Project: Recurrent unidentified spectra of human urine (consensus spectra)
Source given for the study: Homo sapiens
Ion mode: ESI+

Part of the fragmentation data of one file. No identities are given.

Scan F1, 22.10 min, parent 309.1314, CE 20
- 309.1311:999
- 281.1068:128
- 263.0954:38
- 90.9766:37
- 299.1176:25
- 272.9971:24
- 239.0733:22
- 291.1953:21
- 291.0077:21
- 280.9777:19
- 165.1277:16
- 266.7864:16
- 80.9479:15
- 166.1048:15
- 154.0373:14
- 193.8938:14
- 117.8566:14
- 264.0094:13
- 217.8423:13
- 144.0145:13
- 188.8260:13
- 118.0386:12

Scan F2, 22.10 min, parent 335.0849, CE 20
- 335.0842:999
- 288.9683:211
- 291.0943:139
- 306.9790:123
- 270.8684:117
- 149.0230:70
- 288.8795:66
- 311.9393:57
- 80.9478:37
- 315.0059:36
- 232.9287:35
- 289.1908:30
- 207.0538:29
- 178.2261:29
- 252.8589:27
- 317.2111:25
- 294.0028:23
- 271.8669:22
- 271.2063:22
- 122.0573:21
- 189.0426:21
- 207.0159:21

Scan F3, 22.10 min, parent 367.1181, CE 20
- 281.1063:999
- 300.0766:355
- 263.0954:345
- 323.1276:199
- 299.1166:196
- 282.0674:150
- 304.1225:135
- 325.0966:115
- 343.1064:88
- 90.9766:86
- 280.0506:72
- 323.0931:65
- 220.9349:61
- 318.0869:60
- 228.9983:57
- 236.0607:56
- 367.1187:46
- 80.9478:42

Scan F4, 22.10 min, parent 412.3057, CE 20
- 412.3058:999
- 191.1790:31
- 209.1904:18
- 232.9282:15
- 282.9056:15
- 353.2329:15
- 85.0286:15
- 371.1625:13
- 300.9156:12
- 258.9269:12
- 132.9150:12
- 227.7479:11
- 269.9090:11

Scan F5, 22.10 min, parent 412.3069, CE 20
- 412.3063:999
- 191.1792:50
- 282.9047:46
- 90.9765:38
- 80.9479:37
- 114.8490:35
- 232.9281:34
- 250.9136:33
- 371.1624:33
- 324.7166:33
- 326.1289:32
- 272.1057:32
- 88.0815:31
- 373.9469:31
- 101.0940:30
- 215.2369:30
- 220.2772:30
- 139.1535:30
- 293.9359:29
- 130.8648:29
- 321.9688:28
- 102.0549:27

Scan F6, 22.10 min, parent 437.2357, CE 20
- 437.2359:999
- 288.9224:74
- 397.0552:44
- 220.9345:43
- 178.2266:34
- 391.1436:31
- 409.0491:27
- 90.9765:17
- 149.0231:13
- 232.9276:12
- 427.0603:12
- 389.4184:12
- 414.1180:12
- 233.7327:12
- 93.0841:11
- 241.1064:11
- 235.2163:11
- 65.0799:11
- 112.1364:7
- 151.0374:6

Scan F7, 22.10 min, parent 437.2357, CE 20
- 437.2358:999
- 288.9218:51
- 178.2258:44
- 391.1441:35
- 373.1327:33
- 220.9344:26
- 414.2398:17
- 336.8486:15
- 257.7626:14
- 232.9280:13
- 256.9067:12
- 142.9780:12
- 231.1751:12
- 386.8327:12
- 292.9030:12
- 417.4966:12
- 391.1811:12
- 336.2050:12
- 270.0908:12
- 215.8586:10
- 135.8411:8
- 190.9091:7

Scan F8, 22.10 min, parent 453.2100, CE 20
- 453.2102:999
- 171.1379:40
- 430.1369:30
- 354.9696:29
- 106.1442:28
- 140.0974:28
- 230.8053:28
- 149.1961:26
- 178.1547:24
- 299.8184:24
- 383.9472:23
- 206.0779:15

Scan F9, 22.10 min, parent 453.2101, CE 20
- 453.2103:999
- 178.2282:49
- 171.1380:25
- 448.1441:24
- 430.8770:23
- 308.6822:23
- 334.2251:23
- 364.4058:23
- 52.0397:22
- 427.9116:22
- 74.0205:22
- 281.9057:21
- 129.0727:20
- 171.8203:20
- 139.1314:13
- 141.0958:13

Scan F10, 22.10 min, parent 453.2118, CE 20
- 453.2108:999
- 430.1404:87
- 282.9056:54
- 229.9283:52
- 425.9968:50
- 412.1235:49
- 388.1087:48
- 364.7452:45
- 266.8024:43
- 346.6736:42
- 185.1415:33
- 236.7995:29
- 69.8895:25

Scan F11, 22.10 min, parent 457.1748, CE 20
- 413.1846:999
- 457.1760:159
- 416.0267:97
- 205.1229:43
- 207.0538:43
- 282.9059:42
- 244.2285:41
- 168.1053:40

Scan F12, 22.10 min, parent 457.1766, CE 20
- 413.1845:999
- 457.1750:172
- 416.0269:149
- 411.0793:76
- 178.2277:69
- 397.0542:69
- 207.0540:61
- 434.2211:55
- 448.8581:55
- 446.3454:54
- 402.2834:53
- 86.8795:53
- 226.9933:53
- 80.9478:52
- 215.1516:52
- 314.3328:52
- 436.3777:50
- 127.0757:50

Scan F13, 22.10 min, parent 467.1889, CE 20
- 467.1888:999
- 291.1925:58
- 178.2273:6
- 291.2292:5

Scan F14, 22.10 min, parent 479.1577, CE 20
- 479.1565:999
- 173.0785:109
- 347.0783:54
- 435.1671:47
- 433.0029:26
- 329.0688:21
- 336.0182:18
- 211.0093:15
- 122.0577:14
- 451.0597:10
- 403.6807:9
- 414.9907:8
- 363.6936:8
- 451.0160:8
- 210.0116:8
- 343.1713:8
- 86.9277:7
- 99.0110:6
- 82.0987:6

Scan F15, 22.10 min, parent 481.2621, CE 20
- 481.2625:999
- 350.8935:119
- 301.8754:61
- 282.9059:61
- 453.1754:59
- 435.1721:52
- 316.0294:51
- 80.9479:50
- 90.9766:47
- 412.8636:46
- 83.0460:45
- 300.9149:42
- 277.7409:42
- 285.7492:42
- 460.5346:41
- 414.9962:41
- 294.9061:40
- 359.8795:40
- 254.7546:39
- 154.1799:39
- 434.8679:39
- 443.0342:36

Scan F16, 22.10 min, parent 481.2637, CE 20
- 481.2635:999
- 440.1288:32
- 458.1358:31
- 263.9592:24
- 282.9048:23
- 140.0145:23
- 305.2474:23
- 442.9509:22
- 108.9738:22
- 133.1219:21
- 436.0187:21
- 155.0247:21
- 446.8050:20
- 77.9539:19
- 446.8850:19
- 122.8841:17

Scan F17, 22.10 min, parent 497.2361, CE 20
- 497.2363:999
- 321.2407:63
- 171.1386:62
- 389.9197:61
- 162.8911:58
- 484.6600:56
- 397.4491:56
- 318.0417:54
- 322.3249:54
- 278.0574:53
- 288.1104:51
- 209.0239:50
- 322.0805:49
- 326.7204:48
- 451.7021:47
- 61.8950:47
- 384.1171:46
- 206.8436:37
- 163.9130:28

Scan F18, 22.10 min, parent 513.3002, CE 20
- 467.2682:999
- 449.2570:770
- 431.2473:517
- 472.2728:490
- 431.2095:390
- 490.2843:358
- 413.2361:167
- 449.2201:119
- 429.1941:69
- 472.2358:66

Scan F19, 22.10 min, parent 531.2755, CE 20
- 447.2046:999
- 431.2090:397
- 488.2320:331
- 429.1935:311
- 449.2220:233
- 490.2860:223
- 490.2440:184
- 467.2305:155
- 508.2964:137
- 472.2362:120
- 110.0332:56
- 514.2808:55
- 143.0467:52
- 337.1673:51
- 121.8804:51
- 89.0597:51
- 405.0069:51
- 432.2068:50
- 381.0779:50
- 111.9750:50
- 407.4353:49
- 439.8288:48

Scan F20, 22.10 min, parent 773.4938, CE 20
- 398.2422:999

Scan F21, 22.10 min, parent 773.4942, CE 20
- 398.2423:999

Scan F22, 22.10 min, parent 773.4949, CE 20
- 398.2422:999

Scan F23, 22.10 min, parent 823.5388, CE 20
- 431.2465:999
- 413.2368:791
- 449.2577:160
- 431.2094:145
- 454.2630:76
- 449.2227:62
- 753.3714:58
- 645.4958:56
- 259.2596:51
- 231.7997:49
- 103.1374:48
- 86.8702:46
- 388.2137:45
- 603.1100:45
- 630.9457:45
- 593.0112:43
- 163.1479:42
- 281.8791:42
- 473.5487:42
- 546.0923:41
- 81.8712:40

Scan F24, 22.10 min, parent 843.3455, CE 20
- 575.2162:999
- 531.2274:514
- 487.2361:290
- 281.1057:95
- 325.0968:82
- 593.2264:69
- 751.6741:46
- 343.1065:46
- 574.0082:41
- 735.0098:41
- 352.4243:40

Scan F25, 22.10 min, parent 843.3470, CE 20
- 575.2161:999
- 531.2271:429
- 487.2378:304
- 325.0968:110
- 178.2287:106
- 281.1052:80
- 343.1054:71
- 377.4202:71
- 700.7813:69
- 378.8729:68
- 349.1133:67
- 500.5298:67
- 221.9894:65
- 553.2285:63
- 624.4762:63
- 459.9424:62
- 754.4758:61
- 598.7526:61
- 234.0184:58
- 634.3903:58
- 545.9490:57
- 305.9732:56

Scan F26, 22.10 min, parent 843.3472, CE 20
- 575.2164:999
- 531.2268:489
- 487.2373:237
- 325.0966:53
- 281.1070:44

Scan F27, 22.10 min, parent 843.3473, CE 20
- 575.2164:999
- 531.2264:577
- 487.2361:248
- 178.2285:82
- 281.1058:62
- 325.0944:46
- 343.1071:45
- 754.8578:42

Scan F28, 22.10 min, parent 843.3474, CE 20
- 575.2162:999
- 531.2264:527
- 487.2361:385
- 616.2439:185
- 343.1068:104
- 299.1163:82
- 229.8526:55
- 155.0899:50
- 273.7230:49
- 444.9660:47
- 520.5137:46
- 584.5086:46
- 350.0321:44
- 149.0364:41

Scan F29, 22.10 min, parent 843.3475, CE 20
- 575.2173:999
- 531.2264:531
- 487.2371:249
- 343.1063:64
- 248.0390:60
- 715.4035:59
- 212.0089:59
- 761.1288:58
- 170.8658:57
- 372.2089:55
- 242.1753:55
- 497.8711:55
- 227.7543:55
- 254.9921:54
- 691.1406:54
- 173.8943:53
- 173.8218:51
- 396.9337:51
- 699.2711:50
- 254.7663:47

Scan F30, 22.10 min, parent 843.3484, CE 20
- 575.2172:999
- 531.2269:553
- 487.2371:253
- 281.1069:80
- 325.0972:59
- 418.4611:47
- 249.7915:46
- 707.2255:45
- 615.3304:45
- 701.3281:42
- 299.1170:42
- 612.5243:41

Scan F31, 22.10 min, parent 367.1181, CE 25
- 281.1062:999
- 263.0956:418
- 300.0768:208
- 299.1163:171
- 304.1217:137
- 282.0659:113
- 90.9766:98
- 236.0608:73
- 80.9477:57
- 244.0144:56
- 325.0959:43
- 228.9985:42
- 318.0877:40

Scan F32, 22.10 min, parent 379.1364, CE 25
- 379.1363:999
- 136.0478:47
- 109.1005:17
- 300.1585:7
- 81.0692:6

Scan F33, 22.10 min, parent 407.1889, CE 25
- 407.1884:999
- 321.0313:316
- 303.0205:104
- 339.0418:73
- 344.0471:63
- 349.1823:43
- 326.0371:27
- 361.1680:19

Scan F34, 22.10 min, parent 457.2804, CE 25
- 457.2771:999
- 97.1013:81
- 81.0701:65
- 339.9746:62
- 353.2503:60
- 409.1871:60
- 235.2398:59
- 118.9383:58
- 54.0508:57
- 68.9283:37
- 247.0927:37
- 227.0209:33

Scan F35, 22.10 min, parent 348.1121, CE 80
- 56.9649:999
- 245.1058:124
- 227.0951:74
- 193.0746:63
- 225.0794:63
- 201.0431:51
- 243.0902:50
- 268.1219:49

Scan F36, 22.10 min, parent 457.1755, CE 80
- 56.9650:999
- 119.0017:255
- 227.0954:127
- 100.9910:75
- 116.9857:61
- 98.9753:60
- 137.0125:57
- 209.0849:51
- 84.9597:41

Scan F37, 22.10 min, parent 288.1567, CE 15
- 288.1569:999
- 203.0686:478
- 137.0587:72

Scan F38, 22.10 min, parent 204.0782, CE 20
- 118.9780:999
- 136.9888:348
- 180.9783:338
- 162.9678:281
- 181.0162:123
- 119.9730:112
- 180.9556:92
- 116.9519:87
- 176.9720:70
- 152.9829:67
- 172.0629:66
- 126.0550:63
- 114.9718:62
- 134.9624:60
- 160.0043:57
- 134.0124:56
- 113.9635:52
- 175.9995:51
- 60.0446:48
- 134.9731:48
- 162.9908:47
- 180.9949:46

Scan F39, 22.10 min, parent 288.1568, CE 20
- 288.1570:999
- 203.0686:725
- 137.0586:98
- 112.0750:40
- 84.0806:35

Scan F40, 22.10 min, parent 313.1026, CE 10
- 313.1024:999
- 269.1126:114
- 248.9007:65
- 230.8901:24
- 266.9112:18
- 271.9166:15
- 308.9004:9
- 122.0576:5

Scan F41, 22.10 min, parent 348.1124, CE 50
- 245.1060:999
- 227.0955:917
- 250.1114:430
- 268.1219:408
- 281.1063:238
- 56.9649:237
- 255.1268:221
- 299.1165:129
- 253.1107:121
- 278.1427:96
- 304.1228:88
- 178.2263:74
- 291.1380:58
- 263.0958:54
- 276.1273:53
- 209.0852:48
- 239.0959:45
- 215.0955:42

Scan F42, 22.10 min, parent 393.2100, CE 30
- 393.2102:999
- 232.9285:70
- 214.9179:58
- 205.0353:54
- 250.9387:24
- 292.8366:21
- 80.9481:19
- 220.9052:17
- 190.8660:16
- 351.8667:14
- 350.7375:14
- 73.9445:13
- 53.8956:8
- 84.0812:8

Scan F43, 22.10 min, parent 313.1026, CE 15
- 313.1023:999
- 269.1125:511
- 248.9007:83
- 230.8900:35

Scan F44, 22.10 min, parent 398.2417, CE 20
- 398.2417:999

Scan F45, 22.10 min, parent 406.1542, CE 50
- 227.0955:999
- 281.1061:761
- 209.0850:512
- 255.1268:347
- 237.1162:296
- 263.0954:285
- 245.1061:178
- 56.9649:174
- 299.1167:150
- 250.1116:86
- 253.1112:84
- 235.1005:83
- 304.1221:75
- 80.9478:73
- 183.0329:41

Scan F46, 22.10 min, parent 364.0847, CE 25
- 281.0472:999
- 297.0786:621
- 279.0680:363
- 300.0769:154
- 241.0160:82
- 320.0947:80
- 235.0780:62
- 280.0505:62
- 281.1058:56
- 236.0606:55
- 244.0142:54
- 282.0672:50
- 237.0570:50
- 277.0524:48
- 233.0627:44
- 234.0450:42
- 295.0627:42

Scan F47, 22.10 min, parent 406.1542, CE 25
- 281.1060:999
- 362.1639:451
- 263.0955:337
- 299.1166:207
- 304.1219:95
- 347.0777:81

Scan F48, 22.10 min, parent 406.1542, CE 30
- 281.1060:999
- 263.0955:319
- 299.1165:211
- 362.1638:107
- 304.1218:93
- 347.0777:60

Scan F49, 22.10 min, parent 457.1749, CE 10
- 457.1745:999
- 413.1846:309

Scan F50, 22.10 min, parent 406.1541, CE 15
- 362.1638:999
- 406.1536:477
- 281.1061:129
- 380.1744:84
- 347.0779:60
- 263.0955:47

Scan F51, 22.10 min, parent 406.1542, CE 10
- 406.1537:999
- 362.1639:491
- 365.0856:53
- 380.1741:42
- 383.0530:28
- 365.0445:28

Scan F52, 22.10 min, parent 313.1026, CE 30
- 269.1125:999
- 192.9108:189
- 248.9005:186
- 220.9057:147
- 313.1024:143
- 84.9597:97
- 230.8899:79
- 174.9002:75
- 202.8949:63
- 232.9284:51
- 62.9817:48
- 238.9161:46
- 91.0542:46

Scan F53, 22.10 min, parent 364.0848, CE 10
- 364.0845:999
- 297.0786:503
- 320.0946:361
- 323.0931:322
- 341.0684:142
- 300.0769:126
- 341.1038:104
- 279.0680:70
- 338.1048:69
- 323.1272:58

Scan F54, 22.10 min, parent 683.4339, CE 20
- 683.4334:999

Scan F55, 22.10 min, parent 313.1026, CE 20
- 269.1127:999
- 313.1026:712
- 248.9008:139
- 230.8902:50

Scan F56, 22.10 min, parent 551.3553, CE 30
- 551.3550:999

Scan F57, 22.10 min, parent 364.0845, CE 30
- 281.0471:999
- 297.0785:251
- 279.0679:240
- 237.0573:182
- 241.0160:68
- 234.0450:66
- 236.0607:65
- 244.0141:60
- 197.0261:60
- 300.0767:56
- 281.1056:55
- 280.0505:45
- 233.0623:41

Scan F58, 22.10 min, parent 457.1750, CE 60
- 119.0017:999
- 56.9649:979
- 163.0279:760
- 100.9912:339
- 137.0122:299
- 227.0956:242
- 145.0173:177
- 209.0850:119
- 161.0120:109
- 189.0435:100
- 281.1064:98
- 143.0015:95
- 207.0542:87
- 142.0177:84
- 186.0439:73
- 181.0384:68
- 255.1270:61
- 263.0956:49
- 237.1162:46

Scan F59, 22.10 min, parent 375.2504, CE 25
- 375.2503:999
- 126.0204:13
- 289.0047:9
- 90.9749:7
- 249.1089:6
- 80.9460:6
- 148.0026:5

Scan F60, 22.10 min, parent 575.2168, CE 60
- 227.0956:999
- 209.0850:496
- 281.1061:418
- 255.1269:226
- 237.1164:195
- 263.0956:190
- 245.1061:177
- 56.9650:176
- 250.1116:101
- 299.1168:90
- 235.1004:83
- 253.1113:80
- 183.0329:49

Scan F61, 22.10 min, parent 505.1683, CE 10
- 464.1410:999
- 441.1252:706
- 459.1356:228
- 465.1442:175
- 482.1517:171
- 423.1140:105
- 442.1279:91
- 505.1681:40

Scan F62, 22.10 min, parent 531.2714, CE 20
- 447.2043:999
- 431.2096:410
- 488.2302:396
- 449.2209:346
- 429.1937:340
- 490.2849:250
- 508.2947:241
- 490.2446:182
- 467.2318:142
- 472.2361:136
- 465.2139:88
- 490.1635:54
- 508.2220:54
- 413.2000:42
- 337.1685:41

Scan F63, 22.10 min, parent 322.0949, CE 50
- 155.0002:999
- 140.9846:913
- 153.9923:682
- 143.0002:537
- 182.9951:479
- 164.9957:376
- 170.9950:352
- 201.0055:341
- 116.9845:334
- 211.0008:267
- 167.0001:257
- 152.9846:242
- 131.0002:215
- 128.9846:214
- 198.9898:210
- 174.9900:177
- 180.9792:157
- 84.9598:145
- 169.0155:144
- 172.9741:135
- 136.9895:134
- 157.0157:132
